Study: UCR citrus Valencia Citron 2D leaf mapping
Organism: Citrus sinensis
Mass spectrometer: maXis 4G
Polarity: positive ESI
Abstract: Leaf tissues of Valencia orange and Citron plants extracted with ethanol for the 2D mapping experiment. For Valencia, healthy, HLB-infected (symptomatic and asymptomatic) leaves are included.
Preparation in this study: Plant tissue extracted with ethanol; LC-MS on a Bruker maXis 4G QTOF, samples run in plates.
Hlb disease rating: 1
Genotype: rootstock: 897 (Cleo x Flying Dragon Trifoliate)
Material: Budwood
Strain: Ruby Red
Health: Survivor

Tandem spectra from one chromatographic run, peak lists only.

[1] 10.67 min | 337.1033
# MZ;Height
81.071;722
83.086;701
95.085;637
97.066;489
97.101;999
126.094;510
139.110;510
139.145;340
140.999;510
142.948;361
149.129;531
156.006;340
165.120;531
167.174;637
199.017;468
212.170;574
214.880;489
219.911;382
221.184;404
221.217;404
222.892;510
224.205;659
251.906;489
264.230;319
266.249;425
288.875;425
290.901;807
293.940;319
301.283;255
320.300;382
321.312;468
321.376;850
327.906;319

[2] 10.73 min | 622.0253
# MZ;Height
98.998;41
115.964;37
168.969;39
175.007;36
190.959;36
191.954;42
197.956;66
212.004;41
242.946;46
243.940;44
246.911;66
267.944;81
269.937;61
287.949;42
289.099;46
289.937;42
290.944;34
315.756;47
331.938;56
351.956;68
352.918;41
413.985;41
447.709;41
455.999;108
458.738;46
474.012;37
483.316;37
494.016;64
494.525;34
518.718;46
537.736;39
558.022;34
576.677;46
596.136;46
619.269;34
622.029;999

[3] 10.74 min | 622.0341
# MZ;Height
82.943;55
185.948;43
205.948;36
238.978;52
248.971;36
269.940;68
272.941;43
289.944;55
290.929;41
292.929;41
309.946;36
323.812;39
351.960;43
352.941;39
365.201;66
386.061;43
389.144;36
393.988;75
394.967;43
398.964;39
411.988;66
416.950;43
422.816;46
454.037;41
455.948;37
477.989;43
485.531;48
496.959;43
540.004;176
555.135;53
558.584;41
599.970;37
604.763;59
619.394;37
620.182;44
622.032;999

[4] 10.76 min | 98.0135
# MZ;Height
88.006;999
92.951;435

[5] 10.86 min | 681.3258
# MZ;Height
85.100;110
190.896;96
219.823;82
221.132;107
221.895;89
225.138;85
268.113;96
306.840;85
365.108;78
394.756;78
413.184;117
437.292;100
474.207;100
475.195;167
475.232;121
483.764;82
488.174;107
489.223;153
501.229;85
502.219;85
530.227;78
536.807;78
547.336;100
571.246;78
575.226;121
575.269;576
576.274;171
603.261;82
603.714;96
607.290;89
634.521;92
635.292;999
635.403;100
636.295;572
637.271;96
637.300;124

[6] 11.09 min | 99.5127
# MZ;Height
74.937;196
88.005;356
97.009;999

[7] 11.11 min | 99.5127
# MZ;Height
88.006;350
88.507;105
89.506;88
90.525;99
97.010;999
99.513;544

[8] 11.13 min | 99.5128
# MZ;Height
88.005;403
89.004;141
95.942;80
96.010;150
97.009;999

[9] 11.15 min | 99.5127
# MZ;Height
83.944;115
88.006;124
89.949;64
97.010;999

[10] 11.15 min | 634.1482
# MZ;Height
116.087;67
223.064;133
224.064;89
225.064;113
227.040;76
269.841;47
270.977;36
289.010;42
299.046;48
301.064;53
347.181;42
356.084;65
357.071;125
358.063;57
361.028;42
369.988;36
371.111;51
372.101;147
372.784;41
373.107;277
374.092;89
376.094;51
447.118;56
448.137;48
449.119;41
451.099;41
477.374;45
501.967;53
502.189;39
503.749;39
550.538;39
574.050;42
586.968;38
592.796;48
600.462;76
634.146;999

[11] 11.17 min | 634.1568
# MZ;Height
136.091;76
151.105;54
161.118;54
185.053;71
220.900;54
223.021;52
225.064;201
226.053;52
247.201;60
269.998;60
298.062;49
299.054;68
317.094;65
331.992;71
356.066;57
357.065;163
358.077;95
372.107;84
373.091;101
395.105;71
408.739;90
424.789;52
443.735;82
447.826;54
448.134;52
449.666;87
516.714;87
520.653;60
549.949;52
582.756;57
588.724;54
596.575;52
599.008;54
606.846;52
631.225;84
634.156;999

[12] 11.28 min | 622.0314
# MZ;Height
172.167;39
182.157;41
184.897;49
225.937;39
229.925;70
243.940;88
285.811;39
292.928;49
312.326;435
313.333;62
314.137;39
330.942;41
337.163;39
398.017;64
424.712;43
432.232;49
445.209;106
447.226;43
448.230;52
459.220;44
460.223;110
461.223;52
462.236;52
475.997;56
494.276;64
498.356;46
505.251;72
522.708;49
533.250;83
540.011;70
561.287;204
562.286;70
578.172;44
593.339;51
619.363;44
622.025;999

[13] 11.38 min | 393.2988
# MZ;Height
111.117;507
149.022;999
162.007;400
184.893;277
188.020;492
190.039;430
195.040;246
207.115;338
213.192;476
264.999;292
270.786;169
309.815;307
321.079;246
321.335;200
333.878;231
355.200;307
366.802;400
369.827;277

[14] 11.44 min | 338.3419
# MZ;Height
81.068;172
83.079;165
95.089;95
111.117;113
128.103;70
135.121;88
151.178;102
153.136;128
177.167;59
185.085;59
230.122;44
254.252;80
256.249;110
268.262;62
282.267;70
285.303;44
290.913;99
301.778;73
302.051;66
303.308;73
309.169;66
317.847;128
318.924;99
321.314;106
338.346;999

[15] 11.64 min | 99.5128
# MZ;Height
88.003;67
96.952;37
97.011;999
97.117;48
98.008;72

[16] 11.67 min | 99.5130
# MZ;Height
88.005;658
91.719;65
97.010;999
99.513;482

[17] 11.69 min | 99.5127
# MZ;Height
74.939;128
88.005;379
89.107;175
97.009;999
97.055;133

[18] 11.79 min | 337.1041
# MZ;Height
97.100;90
156.138;79
186.877;79
232.871;71
233.896;102
262.167;63
280.091;126
289.278;55
296.333;67
297.098;59
299.016;165
308.898;63
313.883;63
335.145;75
335.229;71
337.101;999

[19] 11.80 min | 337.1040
# MZ;Height
112.122;125
128.105;205
133.975;105
139.965;63
156.139;117
166.988;63
177.128;79
177.165;84
245.070;63
249.284;159
321.312;134
334.367;71
337.100;999

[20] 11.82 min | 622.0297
# MZ;Height
80.951;52
140.068;54
162.908;43
190.903;52
223.936;50
245.945;77
246.923;57
268.839;50
269.935;61
269.998;50
274.930;98
292.929;52
299.783;50
309.944;48
330.822;50
338.270;64
346.789;64
350.945;45
385.207;98
393.289;48
414.684;45
415.984;116
452.707;48
455.954;52
476.009;95
477.990;98
486.708;66
534.754;50
540.000;182
545.679;43
554.624;77
560.708;45
579.685;43
600.504;64
619.441;52
622.034;999

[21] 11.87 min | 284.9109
# MZ;Height
98.958;80
112.090;152
154.065;104
194.880;64
199.189;116
202.871;76
203.865;120
203.895;100
210.886;165
211.891;100
212.870;72
215.014;156
225.226;116
228.890;273
230.871;92
233.902;221
234.893;92
235.896;144
238.877;233
240.884;84
242.971;108
243.884;108
244.885;68
245.874;96
247.227;68
251.916;169
255.129;140
256.895;64
258.774;92
261.894;702
262.899;72
263.899;269
277.919;76
279.905;999
280.907;205
283.285;205

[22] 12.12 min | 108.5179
# MZ;Height
80.941;143
97.011;340
98.011;999
100.011;285

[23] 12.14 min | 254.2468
# MZ;Height
111.121;124
194.095;94
195.211;149
196.224;85
201.139;134
212.954;70
233.898;119
251.912;104
252.144;134
254.248;999

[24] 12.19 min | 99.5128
# MZ;Height
80.938;242
88.006;999
97.009;833

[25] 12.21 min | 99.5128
# MZ;Height
88.005;245
92.949;56
97.010;999
98.007;100

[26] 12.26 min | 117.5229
# MZ;Height
75.934;820
76.934;927
94.946;642
104.938;999

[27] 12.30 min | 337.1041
# MZ;Height
80.946;64
86.094;67
102.980;95
107.085;81
151.148;71
163.136;74
190.902;88
205.036;57
271.873;51
292.892;54
296.327;51
322.310;95
326.905;40
331.880;101
335.314;115
337.102;999

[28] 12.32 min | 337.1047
# MZ;Height
79.050;100
135.001;65
145.108;72
150.104;50
161.969;53
170.191;78
185.187;81
187.108;96
195.063;100
198.219;68
204.889;59
208.214;84
214.872;56
219.067;50
244.081;81
258.864;62
311.898;59
321.360;103
335.183;65
335.303;59
337.108;999

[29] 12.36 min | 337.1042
# MZ;Height
135.117;80
155.054;69
197.850;48
198.939;53
208.915;96
215.876;74
233.082;72
251.092;37
288.876;93
290.873;56
294.103;37
303.308;58
308.162;32
311.896;80
315.862;32
323.328;56
334.901;45
335.219;48
337.105;999

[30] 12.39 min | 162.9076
# MZ;Height
90.976;197
95.062;212
102.958;134
117.978;220
119.973;126
120.962;212
121.090;157
122.072;149
124.080;252
136.084;252
143.963;134
161.093;102
162.909;999

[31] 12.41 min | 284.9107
# MZ;Height
115.962;68
116.973;235
118.965;75
123.118;72
139.003;92
148.051;112
177.066;72
192.878;78
198.959;78
210.883;160
212.885;95
213.201;92
228.895;109
230.875;239
233.901;494
235.921;82
240.875;153
243.895;75
246.915;82
251.911;75
252.894;78
253.909;75
256.896;78
261.895;999
262.897;426
263.740;92
263.888;116
265.953;78
268.272;92
269.812;123
279.906;668
280.910;140
281.913;194
283.106;89
283.135;89
283.285;423

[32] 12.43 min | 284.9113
# MZ;Height
80.945;136
116.974;183
124.044;142
126.969;118
179.179;165
185.883;118
186.108;136
205.870;160
210.885;100
215.880;248
220.869;236
223.864;106
226.973;124
228.894;242
230.857;118
230.883;106
232.872;118
233.899;337
234.899;248
235.877;124
235.897;201
238.844;136
238.877;136
246.907;136
251.916;431
252.915;100
253.857;136
256.894;118
261.899;999
262.892;355
263.891;177
264.885;106
279.906;378
281.885;183
283.207;225
283.285;538

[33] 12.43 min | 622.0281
# MZ;Height
184.892;116
184.944;61
185.946;64
186.963;75
188.905;87
190.906;61
203.990;70
215.995;58
234.920;61
241.965;81
243.946;58
245.945;75
265.947;64
269.937;119
282.816;61
284.815;224
287.945;78
306.935;67
316.944;61
353.804;75
353.966;70
393.970;67
453.679;58
457.981;70
488.962;70
525.939;96
537.649;70
540.005;113
550.843;58
557.998;142
578.280;87
581.850;61
591.998;64
618.370;81
619.378;168
622.027;999

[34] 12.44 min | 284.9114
# MZ;Height
81.068;88
85.106;147
115.963;77
116.972;84
117.964;84
123.115;88
149.130;110
181.190;129
182.894;70
210.887;73
211.888;92
214.103;88
215.889;140
220.877;121
228.891;246
233.901;224
235.901;140
238.884;198
240.869;99
243.885;246
246.902;95
249.256;70
251.912;353
253.906;81
256.890;70
261.899;999
262.896;257
263.887;382
269.211;70
277.914;154
279.905;738
280.891;103
281.906;187
283.173;162
283.228;81
283.282;305

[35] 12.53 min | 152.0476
# MZ;Height
110.071;144
112.049;144
123.093;81
133.931;81
135.085;131
152.050;999

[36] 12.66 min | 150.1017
# MZ;Height
80.927;72
107.967;84
110.076;181
121.967;55
133.077;181
150.099;999

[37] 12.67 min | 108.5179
# MZ;Height
88.006;711
97.009;999
97.110;237
98.009;880
100.011;491

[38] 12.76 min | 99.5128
# MZ;Height
78.999;206
88.003;127
97.009;999

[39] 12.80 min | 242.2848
# MZ;Height
90.976;158
91.055;79
95.083;73
133.075;88
133.975;55
135.990;82
144.139;58
160.071;61
161.963;67
166.044;55
169.201;106
173.091;61
179.978;73
192.875;79
196.942;49
196.971;61
198.013;61
200.088;67
201.973;76
226.213;55
228.110;42
228.891;55
230.873;49
233.891;70
242.287;999

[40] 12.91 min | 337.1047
# MZ;Height
80.946;38
82.945;53
86.098;40
138.050;33
162.908;33
190.872;50
190.895;35
212.858;31
218.907;38
221.146;55
227.034;40
258.122;35
261.259;50
290.886;29
311.895;22
319.054;41
335.190;35
335.216;24
335.314;48
337.103;999
